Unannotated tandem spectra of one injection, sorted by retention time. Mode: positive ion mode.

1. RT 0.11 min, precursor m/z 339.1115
337.1053 (100)
258.9643 (19)
308.9088 (10)
163.0738 (8)
105.0347 (8)
290.9021 (7)
276.9692 (6)
337.2070 (5)
296.9163 (5)

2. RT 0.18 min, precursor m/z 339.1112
337.1046 (100)
258.9653 (24)
105.0346 (12)
163.0744 (9)
290.8979 (5)
270.9258 (5)
294.9124 (4)
308.9171 (4)

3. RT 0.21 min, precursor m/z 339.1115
337.1047 (100)
105.0343 (22)
258.9619 (14)
163.0791 (13)
179.0001 (6)
260.9622 (6)
295.9194 (5)
296.9221 (5)
259.9681 (5)
197.0179 (5)
339.1127 (4)

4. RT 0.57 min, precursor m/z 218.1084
197.0107 (100)
215.0235 (98)
105.0357 (50)
179.0037 (47)
149.0108 (42)
95.0484 (38)
218.1085 (33)
133.0184 (32)
112.9935 (27)
156.1398 (27)
151.0264 (24)
98.9744 (24)
198.9987 (20)
147.0312 (20)
124.0766 (19)
115.0083 (18)
131.0041 (17)
172.1372 (16)
174.1007 (16)
161.0489 (15)
173.0140 (15)
180.0060 (14)

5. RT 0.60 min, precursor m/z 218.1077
215.0223 (100)
105.0341 (73)
112.9912 (61)
149.0127 (60)
197.0128 (58)
218.1089 (57)
131.0012 (54)
133.0155 (40)
115.0081 (34)
156.1383 (28)
160.9941 (23)
93.0711 (21)
157.0761 (20)
189.0460 (20)
121.0661 (20)
163.0288 (18)
179.0015 (18)
141.0235 (18)
114.0438 (18)
151.0281 (17)
198.9986 (16)
174.0990 (14)

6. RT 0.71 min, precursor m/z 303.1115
205.0395 (100)
187.0282 (90)
157.0828 (73)
189.0459 (42)
169.0166 (34)
207.0552 (29)
191.0584 (27)
233.0725 (20)
102.0907 (19)
209.0706 (18)
115.0073 (18)
133.0172 (17)
105.0374 (17)
203.0229 (17)
303.1122 (17)
215.0231 (16)
171.0354 (15)
151.0315 (15)
174.9855 (15)
147.0339 (14)
137.0600 (13)
197.0069 (13)

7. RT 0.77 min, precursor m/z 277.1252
234.9521 (100)
189.0447 (29)
259.1152 (26)
252.9614 (25)
191.0597 (22)
207.0550 (20)
275.1124 (19)
171.0322 (15)
277.1239 (14)
209.0700 (13)
205.0394 (12)
219.0538 (12)
236.9513 (12)
151.0300 (11)
237.0626 (10)
216.9404 (10)
215.0609 (9)
133.0147 (8)
215.0232 (8)
235.9551 (7)
187.0298 (7)
203.0582 (7)

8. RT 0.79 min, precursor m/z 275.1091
234.9520 (100)
252.9610 (30)
259.1154 (23)
189.0438 (20)
275.1077 (15)
205.0381 (14)
207.0556 (14)
216.9424 (13)
231.0546 (11)
235.9510 (9)
171.0318 (7)
198.9301 (7)
187.0280 (7)
215.0221 (7)
191.0219 (7)
213.0433 (6)
203.0602 (6)
233.0683 (6)
175.0295 (5)
105.0356 (5)
215.0588 (5)
204.0263 (5)

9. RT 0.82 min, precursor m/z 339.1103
337.1056 (100)
157.0835 (34)
183.0971 (17)
105.0331 (14)
207.0621 (14)
258.9630 (14)
163.0765 (13)
189.0449 (11)
197.0129 (10)
245.0365 (9)
205.0373 (9)
217.0734 (8)
257.0342 (7)
209.0771 (7)
339.1057 (6)
277.0988 (6)
181.0844 (6)
219.0568 (6)
224.0030 (5)
205.0982 (5)
188.0710 (5)
198.9977 (5)

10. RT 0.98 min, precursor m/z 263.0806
261.1310 (100)
217.0744 (20)
171.0858 (18)
118.0468 (13)
127.0514 (10)
199.0641 (8)
180.0905 (8)
144.0627 (6)
235.0841 (5)
143.1083 (5)
218.0788 (5)
191.0583 (5)
234.9517 (4)

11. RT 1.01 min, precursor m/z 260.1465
171.0861 (100)
217.0746 (74)
180.0904 (53)
199.0640 (37)
118.0465 (24)
127.0514 (22)
234.9521 (20)
144.0623 (17)
125.0959 (13)
191.0596 (12)
181.0553 (11)
162.0817 (11)
173.0491 (9)
235.0870 (8)
143.1061 (8)
218.0773 (8)
252.9587 (7)
145.0171 (7)
127.0074 (6)
203.0620 (6)
200.0696 (6)
147.0334 (5)

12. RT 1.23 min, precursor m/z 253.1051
234.9509 (100)
216.9405 (21)
163.0266 (16)
247.0469 (13)
203.0580 (12)
181.0385 (12)
139.0382 (12)
235.9508 (12)
145.0146 (10)
198.9317 (10)
229.0369 (9)
185.0506 (8)
174.9841 (7)
175.1209 (6)
221.0670 (6)
169.0168 (6)
197.0130 (6)
149.1081 (6)
215.0240 (5)
193.1321 (5)
211.0251 (5)
201.0056 (5)

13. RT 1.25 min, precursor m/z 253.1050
234.9520 (100)
216.9432 (15)
203.0594 (11)
163.0280 (11)
229.0388 (10)
198.9286 (10)
185.0482 (9)
181.0370 (8)
235.9508 (8)
95.0614 (7)
169.0176 (6)
236.9518 (6)
174.9882 (6)
247.0500 (6)
139.0378 (6)
105.0325 (6)
221.0680 (5)
145.0175 (5)
201.0382 (5)
165.0191 (5)
181.0144 (5)
197.0101 (5)

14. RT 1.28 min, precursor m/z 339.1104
337.1048 (100)
183.1002 (16)
181.0816 (15)
105.0345 (11)
258.9626 (10)
163.0763 (8)
165.0900 (7)
337.1740 (6)
303.0513 (5)
245.0310 (5)
179.0646 (5)
163.0385 (5)
219.0536 (5)
285.0632 (4)
227.0172 (4)
217.0039 (4)
339.1067 (4)
203.0618 (4)

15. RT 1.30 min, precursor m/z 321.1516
303.1407 (100)
321.1530 (39)
304.1435 (14)
319.1373 (13)
139.0387 (12)
197.0109 (11)
221.0712 (7)
261.0628 (7)
215.0219 (6)
233.0364 (6)
267.0503 (5)
203.0600 (5)
189.0434 (5)
167.0724 (5)
179.0070 (5)
261.0409 (5)
98.9770 (5)
170.9673 (4)
217.0724 (4)
187.0298 (4)

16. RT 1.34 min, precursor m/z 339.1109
337.1048 (100)
105.0332 (18)
183.0989 (15)
258.9628 (10)
198.9964 (7)
163.0747 (6)
139.0369 (5)
267.0511 (5)
339.1123 (5)
231.0545 (5)
215.0230 (5)
197.0070 (5)
229.0360 (4)
258.0250 (4)

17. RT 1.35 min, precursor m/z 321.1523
303.1425 (100)
321.1503 (38)
319.1348 (18)
304.1446 (10)
239.0602 (9)
248.9406 (8)
257.0667 (7)
191.0629 (7)
134.9960 (7)
95.0488 (7)
279.0721 (6)
215.0172 (6)
230.9292 (6)
197.0115 (5)
98.9761 (5)
233.0718 (5)
203.0602 (5)
269.9165 (5)
221.0545 (5)
151.0215 (5)
245.0698 (5)
139.0401 (4)

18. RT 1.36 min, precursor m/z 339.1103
337.1045 (100)
105.0334 (11)
258.9626 (9)
183.0987 (8)
282.0284 (7)
181.0858 (6)
223.0976 (6)
339.1125 (6)
163.0753 (5)
267.0490 (5)
197.0134 (4)
285.0414 (4)

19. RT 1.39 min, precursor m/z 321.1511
303.1416 (100)
321.1509 (41)
319.1354 (14)
304.1461 (12)
233.0700 (10)
162.0540 (8)
215.0219 (7)
257.0688 (7)
139.0391 (6)
163.0279 (6)
98.9745 (6)
197.0115 (6)
116.9876 (5)
282.0257 (5)
203.0588 (5)
201.0065 (5)
169.0699 (5)
217.0752 (4)
261.0646 (4)
248.9440 (4)
221.0713 (4)
134.9951 (4)

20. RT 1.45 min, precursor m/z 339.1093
337.1045 (100)
105.0323 (15)
257.0699 (10)
183.1012 (9)
264.0179 (9)
258.9620 (8)
139.0414 (8)
233.0695 (8)
303.0465 (7)
163.0726 (6)
282.0298 (6)
215.0222 (6)
223.0904 (5)
197.0163 (4)
162.0557 (4)

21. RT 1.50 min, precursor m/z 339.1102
337.1037 (100)
258.9601 (12)
282.0268 (11)
303.0472 (9)
163.0757 (8)
256.0498 (8)
105.0339 (8)
183.1009 (8)
198.9973 (7)
239.0575 (7)
257.0687 (6)
139.0379 (6)
217.0722 (6)
267.0560 (6)
162.0574 (5)
321.0571 (5)
300.0473 (5)
238.0342 (5)
189.0521 (5)
276.9733 (5)
215.0551 (4)
223.0964 (4)

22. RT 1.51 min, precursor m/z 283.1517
283.1521 (100)
257.0681 (84)
223.0937 (64)
239.0588 (64)
215.0587 (52)
197.0480 (40)
105.0331 (29)
233.0687 (29)
217.0752 (23)
265.1412 (22)
221.0483 (20)
139.0402 (18)
179.0359 (15)
256.0521 (14)
162.0543 (14)
174.9845 (14)
210.0419 (14)
275.0805 (14)
84.9586 (12)
153.0220 (12)
225.1082 (11)
254.0332 (11)

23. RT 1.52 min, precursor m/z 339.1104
337.1050 (100)
105.0334 (15)
282.0305 (12)
303.0455 (10)
258.9637 (10)
285.0342 (9)
139.0398 (9)
163.0743 (8)
162.0534 (7)
264.0192 (6)
183.1007 (6)
276.9686 (5)
257.0638 (5)
279.0515 (5)
123.0447 (5)
192.0358 (4)
225.0468 (4)
223.0965 (4)
181.0447 (4)
239.0573 (4)
300.0359 (4)

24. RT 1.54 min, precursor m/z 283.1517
283.1524 (100)
223.0936 (65)
257.0702 (52)
239.0577 (51)
215.0592 (45)
265.1426 (26)
197.0501 (22)
221.0452 (21)
105.0340 (16)
238.0385 (16)
256.0506 (14)
264.0181 (13)
210.0440 (13)
215.0282 (12)
220.0264 (11)
233.0713 (11)
162.0522 (11)
179.0350 (11)
184.9701 (10)
213.0835 (10)
217.0728 (9)
259.0502 (8)

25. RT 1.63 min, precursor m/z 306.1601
306.1598 (100)
282.0292 (59)
256.0482 (28)
264.0175 (25)
238.0396 (23)
162.0544 (13)
137.0601 (12)
228.0533 (12)
239.0593 (11)
217.0732 (11)
105.0325 (9)
199.0659 (9)
257.0682 (9)
220.0269 (9)
215.0580 (9)
254.0349 (8)
174.0241 (7)
197.0136 (7)
181.0531 (7)
246.0058 (7)
258.0613 (7)
221.0471 (7)

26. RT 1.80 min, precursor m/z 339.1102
337.1053 (100)
105.0335 (14)
258.9619 (14)
339.1110 (8)
217.0410 (8)
261.0267 (8)
163.0755 (6)
199.0267 (5)
285.0598 (5)
305.0390 (5)
219.0533 (4)
235.0508 (4)
337.1950 (4)
281.0270 (4)
183.0301 (4)
276.9778 (4)

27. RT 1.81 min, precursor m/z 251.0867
234.9517 (100)
216.9421 (13)
105.0336 (7)
178.9990 (6)
215.0227 (6)
198.9265 (5)
197.0141 (5)
151.0414 (5)
158.9288 (5)
174.9887 (5)
132.0826 (4)

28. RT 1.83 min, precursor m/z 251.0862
234.9520 (100)
215.0195 (12)
216.9409 (11)
198.9300 (8)
197.0119 (8)
84.9583 (7)
151.0386 (6)
174.9845 (6)
183.0310 (6)
201.0412 (6)
179.0037 (5)
191.0246 (5)
192.1051 (5)
105.0369 (4)
141.0555 (4)
132.0818 (4)

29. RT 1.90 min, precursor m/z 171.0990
111.0077 (100)
126.0312 (30)
141.0541 (24)
68.9972 (12)
97.0062 (11)
134.9420 (6)
154.0251 (5)
81.0302 (5)
133.9810 (5)
112.0118 (5)

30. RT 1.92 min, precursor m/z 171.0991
111.0068 (100)
141.0533 (25)
126.0307 (23)
84.9590 (12)
109.0261 (10)
97.0064 (10)
68.9984 (9)
81.0699 (7)
122.0210 (7)
127.0365 (6)
142.0545 (5)
81.0326 (5)

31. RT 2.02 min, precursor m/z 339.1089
337.1038 (100)
258.9622 (13)
163.0758 (12)
105.0326 (12)
221.0690 (9)
185.0465 (7)
197.0163 (6)
203.0614 (6)
153.0549 (6)
290.9020 (5)
217.0389 (4)
211.1441 (4)

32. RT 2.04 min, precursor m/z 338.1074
338.1079 (100)
294.9178 (53)
258.9625 (53)
203.0602 (43)
312.9275 (37)
221.0690 (33)
215.0216 (32)
287.0462 (18)
310.9124 (17)
235.0495 (17)
259.0449 (16)
160.9886 (15)
185.0479 (15)
275.0450 (14)
336.1810 (14)
174.0200 (14)
290.8985 (14)
308.9072 (14)
197.0187 (14)
167.0739 (13)
296.9148 (13)

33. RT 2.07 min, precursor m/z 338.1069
338.1076 (100)
294.9163 (51)
312.9268 (38)
221.0679 (24)
259.0483 (22)
153.0531 (22)
258.9587 (19)
198.9979 (15)
233.9686 (15)
276.9076 (15)
137.0583 (14)
197.0095 (14)
215.0246 (13)
241.0325 (13)
149.0555 (13)
181.0470 (13)
225.0710 (13)
290.8925 (12)
203.0563 (12)
336.1899 (11)
110.9738 (11)

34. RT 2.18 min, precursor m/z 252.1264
234.9521 (100)
132.0810 (47)
216.9384 (15)
235.9521 (12)
237.1611 (11)
206.1181 (10)
133.0820 (8)
198.9291 (8)
201.0085 (8)
146.0945 (8)
193.1331 (7)
167.0710 (6)
117.0555 (6)
239.9330 (6)
179.0005 (6)
197.0143 (5)
199.9320 (5)
105.0676 (5)
189.0488 (5)
153.0545 (5)
153.0279 (5)
109.0751 (5)

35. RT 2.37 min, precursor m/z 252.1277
234.9508 (100)
219.1483 (35)
237.1588 (27)
191.1541 (20)
107.0485 (18)
252.1310 (12)
198.9314 (9)
108.0669 (9)
235.9503 (8)
216.9407 (8)
105.0317 (8)
128.9864 (7)
205.0513 (5)
116.9862 (5)
163.0254 (5)
161.1077 (5)
213.0412 (5)
167.0701 (5)
201.0450 (5)
234.1493 (5)
119.0845 (4)
217.0718 (4)

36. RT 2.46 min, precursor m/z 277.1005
124.0864 (100)
204.0436 (63)
156.0110 (52)
108.0436 (48)
234.9509 (48)
92.0491 (32)
213.1123 (22)
186.0333 (17)
252.9603 (14)
122.0699 (9)
216.9391 (8)
235.9497 (6)
110.0594 (6)
125.0888 (5)
275.1409 (4)
95.0601 (4)
198.9308 (4)

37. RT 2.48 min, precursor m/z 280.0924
124.0860 (100)
204.0429 (58)
108.0437 (54)
156.0109 (46)
92.0490 (30)
213.1129 (19)
186.0329 (11)
125.0895 (8)
205.0457 (7)
122.0700 (6)
93.0538 (5)
109.0461 (4)
157.0137 (4)

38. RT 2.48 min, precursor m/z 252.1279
219.1483 (100)
237.1575 (90)
234.9509 (73)
191.1534 (48)
252.1256 (38)
108.0684 (19)
216.9400 (15)
121.0752 (15)
107.0593 (12)
146.0617 (11)
234.1457 (10)
237.0302 (10)
98.9725 (9)
110.9773 (9)
235.9494 (9)
198.9276 (8)
213.0440 (8)
210.0483 (8)
209.1670 (8)
146.9977 (7)
215.0264 (7)
208.0532 (7)

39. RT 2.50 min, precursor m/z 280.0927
124.0863 (100)
108.0436 (59)
204.0428 (55)
156.0109 (42)
92.0488 (36)
213.1127 (20)
186.0324 (16)
125.0887 (9)
122.0707 (7)
205.0462 (6)
157.0144 (5)
109.0461 (5)
110.0595 (5)
93.0540 (4)
125.0711 (4)

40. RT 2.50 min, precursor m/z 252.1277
219.1486 (100)
252.1267 (93)
234.9507 (92)
237.1580 (60)
191.1534 (48)
146.0580 (25)
216.9401 (19)
210.0495 (15)
220.0298 (14)
235.9509 (14)
108.0667 (14)
238.0399 (13)
121.0751 (13)
234.1064 (11)
105.0337 (11)
107.0535 (11)
163.0273 (11)
234.1491 (10)
243.0531 (10)
215.0207 (9)
132.0802 (9)
208.0562 (9)

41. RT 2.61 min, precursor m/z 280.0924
124.0861 (100)
108.0435 (60)
204.0428 (56)
156.0106 (44)
92.0486 (39)
213.1127 (19)
186.0323 (13)
125.0888 (9)
122.0707 (8)
110.0591 (6)
205.0452 (6)
109.0469 (5)
93.0538 (5)
157.0135 (5)
95.0594 (5)
125.0711 (5)

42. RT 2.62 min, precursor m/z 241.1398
241.1396 (100)
217.0753 (50)
126.0527 (27)
199.0629 (23)
105.0332 (22)
146.9956 (17)
128.9840 (15)
169.0752 (15)
107.0843 (13)
238.0371 (13)
95.0859 (12)
110.9736 (12)
189.0432 (12)
225.0416 (10)
97.0652 (10)
135.0798 (10)
105.0683 (10)
181.0493 (10)
220.0265 (10)
215.0586 (10)
114.0889 (9)
207.0517 (9)

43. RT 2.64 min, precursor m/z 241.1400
241.1396 (100)
126.0541 (74)
217.0733 (58)
199.0635 (49)
146.9964 (16)
169.0748 (16)
189.0445 (15)
128.9857 (15)
105.0312 (15)
98.9751 (14)
110.9733 (13)
207.0550 (13)
123.0804 (13)
171.0293 (12)
181.0518 (12)
93.0693 (12)
153.0976 (12)
181.1317 (11)
179.0636 (11)
153.0222 (11)
225.0445 (10)
179.0420 (10)

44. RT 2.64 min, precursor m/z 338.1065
338.1064 (100)
261.0637 (73)
217.0751 (71)
243.0492 (49)
238.0408 (44)
336.1793 (42)
266.0329 (40)
294.9161 (35)
124.0856 (29)
146.0602 (24)
255.0513 (23)
271.0850 (22)
177.0967 (22)
198.9973 (21)
158.9961 (21)
258.9632 (21)
312.9209 (20)
235.0664 (19)
248.0251 (18)
193.0189 (18)
233.0760 (18)
240.0553 (18)

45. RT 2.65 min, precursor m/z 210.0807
151.0619 (100)
208.1327 (63)
174.9833 (23)
152.0656 (18)
105.0334 (17)
156.9742 (13)
164.0708 (12)
184.9688 (9)
149.0606 (9)
95.0477 (7)
198.0525 (6)
146.0602 (5)
107.0713 (5)

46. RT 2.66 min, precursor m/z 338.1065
261.0634 (100)
338.1071 (93)
225.0467 (82)
243.0507 (67)
336.1781 (60)
217.0739 (59)
123.0808 (42)
294.9142 (40)
321.1783 (36)
187.0303 (30)
215.0208 (29)
266.0305 (28)
197.0151 (28)
203.0592 (28)
148.0730 (28)
235.0827 (28)
146.0548 (27)
125.0579 (27)
175.0338 (27)
225.1033 (27)
181.0484 (26)
147.0880 (26)

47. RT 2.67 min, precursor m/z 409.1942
409.1982 (100)
391.1909 (77)
261.0626 (14)
392.1935 (13)
407.1855 (12)
243.0528 (7)
217.0707 (5)
225.0433 (3)
393.2044 (3)

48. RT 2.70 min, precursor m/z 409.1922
409.1906 (100)
391.1913 (78)
407.1873 (18)
392.1937 (15)
393.1971 (4)
347.1685 (4)

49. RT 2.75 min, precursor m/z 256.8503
102.0903 (100)
234.9499 (71)
202.1068 (45)
145.0492 (35)
123.1155 (30)
152.0294 (29)
252.9607 (21)
237.1590 (21)
159.0360 (20)
128.1052 (16)
215.0592 (16)
81.0705 (14)
98.9754 (14)
255.1694 (14)
215.0209 (12)
161.0335 (12)
171.0368 (12)
193.0499 (12)
84.0812 (12)
216.9376 (11)
235.9495 (11)
105.0333 (11)

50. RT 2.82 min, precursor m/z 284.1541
265.1398 (100)
284.1535 (35)
266.1421 (17)
172.0585 (12)
167.0689 (9)
247.1312 (8)
233.0675 (7)
215.0595 (7)
282.1355 (7)
144.0636 (5)
195.0537 (4)
177.0409 (4)

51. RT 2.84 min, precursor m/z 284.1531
265.1403 (100)
284.1528 (25)
266.1436 (20)
233.0672 (8)
282.1375 (7)
247.1301 (5)
215.0574 (5)
195.0517 (5)
265.1878 (5)

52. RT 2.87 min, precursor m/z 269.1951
267.1556 (100)
195.0534 (62)
177.0426 (58)
70.0651 (45)
159.0330 (43)
267.1187 (41)
191.1158 (30)
251.1739 (23)
141.0199 (21)
233.1618 (20)
145.1023 (15)
133.1014 (15)
203.0620 (13)
149.0940 (13)
219.1109 (13)
215.0213 (13)
107.0484 (13)
105.0688 (13)
112.0863 (12)
119.0848 (12)
105.0331 (12)
179.0009 (11)

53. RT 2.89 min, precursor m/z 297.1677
297.1695 (100)
279.1684 (47)
179.1172 (15)
215.0200 (10)
295.1521 (9)
295.0679 (8)
261.1585 (7)
197.0098 (6)
258.9590 (6)
193.1341 (6)
295.1137 (5)
237.1588 (5)
249.0642 (5)
197.1301 (5)
233.1660 (5)
154.0505 (5)
280.1728 (5)
95.0584 (5)
181.0497 (4)
245.0676 (4)
151.1192 (4)
211.1435 (4)

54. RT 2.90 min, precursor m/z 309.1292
307.1142 (100)
307.1494 (60)
309.1295 (60)
289.1494 (37)
291.1699 (35)
247.1295 (20)
263.1755 (18)
215.0626 (17)
285.0961 (15)
159.0858 (14)
290.1706 (13)
291.1181 (13)
105.0327 (12)
215.0208 (12)
249.1568 (12)
273.1624 (12)
293.1868 (12)
257.0704 (11)
231.0504 (10)
267.0489 (10)
145.0475 (10)
137.0587 (10)

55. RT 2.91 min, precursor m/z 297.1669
297.1673 (100)
279.1672 (29)
261.1584 (26)
295.1493 (12)
295.0684 (11)
233.1638 (9)
179.1159 (6)
295.1192 (6)
215.0216 (5)
225.0853 (5)
231.0533 (4)
280.1720 (4)
197.0114 (4)
222.0779 (4)
251.1750 (4)
258.9593 (4)
237.1560 (4)
135.0815 (4)
191.1512 (3)
181.0493 (3)
107.0496 (3)
207.0520 (3)

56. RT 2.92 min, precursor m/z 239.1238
221.1640 (100)
239.1249 (81)
135.0434 (25)
223.0856 (25)
181.0732 (17)
110.0834 (17)
107.0842 (16)
105.0330 (15)
220.1327 (13)
237.1604 (13)
95.0497 (12)
151.1163 (12)
222.1640 (11)
197.0108 (11)
148.0749 (10)
193.1713 (10)
179.1539 (10)
215.0565 (10)
108.0771 (9)
159.0749 (9)
179.0664 (9)
193.1345 (9)

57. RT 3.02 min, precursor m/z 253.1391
253.1402 (100)
231.0515 (63)
213.0419 (60)
175.0273 (32)
251.1224 (31)
193.0390 (30)
249.0633 (29)
234.9500 (26)
195.0328 (24)
159.0375 (22)
149.0960 (20)
105.0687 (20)
217.0710 (18)
187.0273 (17)
169.0189 (16)
107.0835 (14)
137.1046 (14)
205.0400 (13)
149.0104 (13)
151.1099 (13)
91.0513 (13)
251.1778 (13)

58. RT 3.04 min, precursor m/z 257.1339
217.0733 (100)
235.0838 (75)
199.0616 (47)
165.1378 (39)
215.0583 (20)
105.0315 (18)
197.0117 (18)
234.9508 (18)
233.0685 (18)
179.0029 (17)
237.1945 (17)
111.0796 (16)
181.0520 (16)
107.0848 (15)
257.1328 (14)
215.0222 (14)
181.1252 (11)
123.0789 (11)
218.0777 (11)
91.0535 (11)
149.0943 (10)
167.0681 (10)

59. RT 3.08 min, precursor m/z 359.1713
235.0836 (100)
217.0733 (77)
199.0628 (28)
233.0682 (10)
236.0868 (8)
218.0775 (7)
215.0573 (6)
181.0524 (6)

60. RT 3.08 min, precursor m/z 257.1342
217.0727 (100)
235.0845 (46)
199.0625 (32)
165.1381 (21)
234.9510 (20)
181.0517 (18)
105.0305 (16)
215.0230 (15)
233.0683 (15)
95.0838 (13)
237.1946 (11)
95.0499 (10)
197.0088 (9)
215.0563 (9)
79.0539 (9)
119.0837 (9)
151.0193 (9)
133.1001 (8)
149.0959 (8)
147.0799 (8)
107.0855 (7)
99.0405 (7)

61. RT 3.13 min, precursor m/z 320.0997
167.0686 (100)
98.9739 (99)
164.0695 (59)
136.0740 (57)
116.9846 (47)
249.1114 (42)
159.0885 (39)
132.0789 (29)
177.0046 (28)
158.9959 (27)
187.0747 (25)
124.0770 (23)
137.0594 (20)
215.0191 (19)
181.0831 (19)
219.0995 (19)
182.0780 (18)
157.0651 (17)
131.0831 (17)
204.0764 (16)
107.0464 (15)
188.0793 (15)

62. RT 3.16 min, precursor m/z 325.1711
164.0694 (100)
136.0742 (39)
323.1443 (22)
182.0804 (15)
165.0732 (9)
124.0750 (7)
126.0896 (5)
305.1353 (5)
137.0777 (5)
83.0852 (4)

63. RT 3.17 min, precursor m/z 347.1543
347.1548 (100)
204.0615 (71)
202.1065 (66)
345.1420 (47)
143.0932 (26)
151.0376 (26)
216.1211 (24)
145.0492 (19)
123.1154 (18)
229.0729 (16)
159.0653 (15)
149.0589 (14)
197.0103 (12)
259.0838 (11)
261.0998 (11)
105.0337 (11)
275.1344 (10)
115.0362 (10)
186.1539 (10)
213.0414 (10)
102.0896 (9)
227.0567 (9)

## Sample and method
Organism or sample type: Homo sapiens
Mass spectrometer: impact
Material: feces
Clinical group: healthy
Method: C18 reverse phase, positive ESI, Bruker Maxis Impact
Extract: methanol-water (1:1)
Title: SEED Grants - - Fecal
